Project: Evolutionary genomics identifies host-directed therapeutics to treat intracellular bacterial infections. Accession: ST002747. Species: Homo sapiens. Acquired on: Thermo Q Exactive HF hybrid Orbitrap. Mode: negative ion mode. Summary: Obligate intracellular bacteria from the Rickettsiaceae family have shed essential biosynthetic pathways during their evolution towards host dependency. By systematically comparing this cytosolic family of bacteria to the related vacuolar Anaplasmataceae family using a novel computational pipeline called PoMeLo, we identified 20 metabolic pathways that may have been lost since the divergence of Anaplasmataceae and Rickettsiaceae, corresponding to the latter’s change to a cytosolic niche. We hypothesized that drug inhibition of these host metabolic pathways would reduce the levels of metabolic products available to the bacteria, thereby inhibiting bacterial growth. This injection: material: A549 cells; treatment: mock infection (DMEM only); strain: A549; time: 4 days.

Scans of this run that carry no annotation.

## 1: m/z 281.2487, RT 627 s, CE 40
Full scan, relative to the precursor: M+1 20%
peaks <- data.frame(mz = c(281.249, 152.834),
  intensity = c(100, 1))

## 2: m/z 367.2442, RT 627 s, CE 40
peaks <- data.frame(mz = c(301.781, 202.988, 138.866, 72.017),
  intensity = c(100, 83, 60, 51))

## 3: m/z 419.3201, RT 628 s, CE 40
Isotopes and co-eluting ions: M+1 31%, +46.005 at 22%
peaks <- data.frame(mz = c(59.013, 255.233, 339.750, 279.093, 144.951, 79.938, 319.734),
  intensity = c(100, 36, 25, 22, 20, 19, 19))

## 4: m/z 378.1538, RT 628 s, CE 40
peaks <- data.frame(mz = c(61.987, 378.154, 236.105, 221.154, 220.146, 293.177, 301.800, 275.166, 327.837, 129.920, 304.242, 231.129, 193.813, 123.959),
  intensity = c(100, 84, 50, 39, 31, 25, 14, 12, 11, 11, 10, 10, 10, 9))

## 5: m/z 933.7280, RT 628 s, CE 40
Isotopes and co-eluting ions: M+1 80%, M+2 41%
peaks <- data.frame(mz = c(741.610, 873.702, 301.783, 300.735, 203.211),
  intensity = c(100, 27, 23, 11, 10))

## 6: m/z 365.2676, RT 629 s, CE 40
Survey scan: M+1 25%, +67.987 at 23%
peaks <- data.frame(mz = c(283.264, 365.267, 59.013, 297.154, 301.787, 292.191, 156.127, 220.765),
  intensity = c(100, 23, 17, 10, 10, 7, 6, 6))

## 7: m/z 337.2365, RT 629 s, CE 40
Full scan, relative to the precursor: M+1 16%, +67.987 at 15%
peaks <- data.frame(mz = c(255.233, 337.237, 96.959, 59.013, 301.793, 87.105),
  intensity = c(100, 24, 15, 15, 11, 5))

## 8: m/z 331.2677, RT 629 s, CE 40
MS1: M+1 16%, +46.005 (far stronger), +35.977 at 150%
peaks <- data.frame(mz = c(331.268, 313.258, 295.247, 76.969, 301.784, 59.013, 60.974, 230.938),
  intensity = c(100, 21, 17, 7, 7, 5, 5, 4))

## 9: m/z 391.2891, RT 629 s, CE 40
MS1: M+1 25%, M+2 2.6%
peaks <- data.frame(mz = c(59.013),
  intensity = c(100))

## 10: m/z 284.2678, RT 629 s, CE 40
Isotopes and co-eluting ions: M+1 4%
peaks <- data.frame(mz = c(284.268, 61.987, 132.972, 55.591, 105.592),
  intensity = c(100, 3, 3, 3, 2))

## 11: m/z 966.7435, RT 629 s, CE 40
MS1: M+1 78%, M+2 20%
peaks <- data.frame(mz = c(301.782, 113.813, 736.510, 456.898),
  intensity = c(100, 57, 53, 50))

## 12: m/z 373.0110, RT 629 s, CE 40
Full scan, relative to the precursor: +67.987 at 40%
peaks <- data.frame(mz = c(127.000, 59.013, 141.016, 301.792, 331.269, 195.170, 314.972, 145.830, 68.058),
  intensity = c(100, 82, 59, 32, 26, 21, 20, 18, 16))

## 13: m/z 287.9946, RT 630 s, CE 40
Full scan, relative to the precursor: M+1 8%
peaks <- data.frame(mz = c(59.013, 227.972, 61.987, 203.972, 103.888, 90.087),
  intensity = c(100, 8, 7, 6, 4, 4))

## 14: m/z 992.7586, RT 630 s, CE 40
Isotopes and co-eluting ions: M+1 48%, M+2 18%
peaks <- data.frame(mz = c(301.797, 596.031, 703.593, 462.784, 728.508, 657.307),
  intensity = c(100, 99, 89, 86, 82, 81))

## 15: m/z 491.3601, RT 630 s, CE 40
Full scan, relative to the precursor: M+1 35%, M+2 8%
peaks <- data.frame(mz = c(301.782, 477.134, 445.787, 468.565, 150.984, 192.134, 188.775),
  intensity = c(100, 53, 51, 50, 50, 49, 49))

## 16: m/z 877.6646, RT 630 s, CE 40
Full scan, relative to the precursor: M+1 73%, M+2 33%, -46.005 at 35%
peaks <- data.frame(mz = c(301.807, 741.599, 699.555, 831.672, 293.245, 713.979, 269.235, 219.765),
  intensity = c(100, 56, 46, 35, 26, 26, 24, 22))

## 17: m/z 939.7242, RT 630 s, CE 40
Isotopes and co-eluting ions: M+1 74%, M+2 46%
peaks <- data.frame(mz = c(301.792, 268.215, 184.002, 343.174, 147.975),
  intensity = c(100, 66, 60, 59, 58))

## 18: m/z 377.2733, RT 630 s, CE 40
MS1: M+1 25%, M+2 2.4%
peaks <- data.frame(mz = c(301.788, 124.881, 97.136, 125.914),
  intensity = c(100, 38, 35, 35))

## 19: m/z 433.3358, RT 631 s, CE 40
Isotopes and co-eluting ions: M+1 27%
peaks <- data.frame(mz = c(59.013, 283.264, 63.988, 54.008),
  intensity = c(100, 8, 7, 6))

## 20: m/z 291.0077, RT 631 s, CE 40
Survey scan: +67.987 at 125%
peaks <- data.frame(mz = c(127.000, 59.013, 141.016, 61.987, 79.957, 141.161, 113.862, 62.959, 56.945),
  intensity = c(100, 97, 34, 31, 19, 11, 10, 9, 8))

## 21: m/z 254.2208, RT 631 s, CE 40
peaks <- data.frame(mz = c(254.221, 186.113, 189.526, 132.221, 154.208, 61.987, 57.844, 92.137),
  intensity = c(100, 12, 7, 7, 6, 6, 6, 6))

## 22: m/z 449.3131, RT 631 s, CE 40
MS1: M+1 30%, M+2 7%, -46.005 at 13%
peaks <- data.frame(mz = c(301.785, 324.922, 52.983, 223.118),
  intensity = c(100, 24, 19, 17))

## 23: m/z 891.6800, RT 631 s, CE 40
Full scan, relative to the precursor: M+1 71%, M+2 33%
peaks <- data.frame(mz = c(699.563, 741.608, 831.657, 301.790, 83.902, 258.310, 456.214, 365.753, 346.259, 82.096),
  intensity = c(100, 77, 66, 32, 22, 22, 21, 20, 20, 17))

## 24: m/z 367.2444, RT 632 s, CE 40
peaks <- data.frame(mz = c(301.790, 202.989, 209.761, 82.002, 148.880),
  intensity = c(100, 23, 18, 16, 15))

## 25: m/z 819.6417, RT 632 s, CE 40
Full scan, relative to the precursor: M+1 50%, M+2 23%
peaks <- data.frame(mz = c(627.521, 759.620, 301.793, 517.010, 609.504, 727.594, 195.219, 345.244, 196.112, 293.059, 136.843),
  intensity = c(100, 60, 22, 18, 17, 16, 15, 15, 14, 14, 14))

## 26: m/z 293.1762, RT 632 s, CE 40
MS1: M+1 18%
peaks <- data.frame(mz = c(221.154, 236.105, 193.159, 293.177, 220.146, 96.959, 136.088, 192.115, 249.185, 205.122, 177.091, 71.013, 274.880, 79.956, 138.007, 236.133, 52.948),
  intensity = c(100, 75, 56, 53, 49, 27, 26, 24, 16, 8, 7, 7, 6, 5, 3, 3, 3))

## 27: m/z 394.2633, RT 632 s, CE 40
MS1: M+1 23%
peaks <- data.frame(mz = c(61.987, 59.013, 301.803, 312.172, 309.174, 96.959, 215.081),
  intensity = c(100, 40, 31, 26, 20, 17, 14))

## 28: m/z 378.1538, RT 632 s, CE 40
peaks <- data.frame(mz = c(61.987, 378.154, 221.154, 236.105, 220.147, 293.178, 301.809, 301.774, 193.160, 96.959, 283.172, 240.759, 123.870, 53.033),
  intensity = c(100, 65, 43, 36, 35, 23, 17, 15, 12, 11, 9, 8, 8, 8))

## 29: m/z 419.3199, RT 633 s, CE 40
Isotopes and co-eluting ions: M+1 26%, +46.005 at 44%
peaks <- data.frame(mz = c(59.013, 301.789, 255.235, 77.635, 52.291),
  intensity = c(100, 36, 29, 25, 18))

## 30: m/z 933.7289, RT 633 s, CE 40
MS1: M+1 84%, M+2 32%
peaks <- data.frame(mz = c(741.609, 873.708, 301.787, 314.196),
  intensity = c(100, 32, 29, 14))
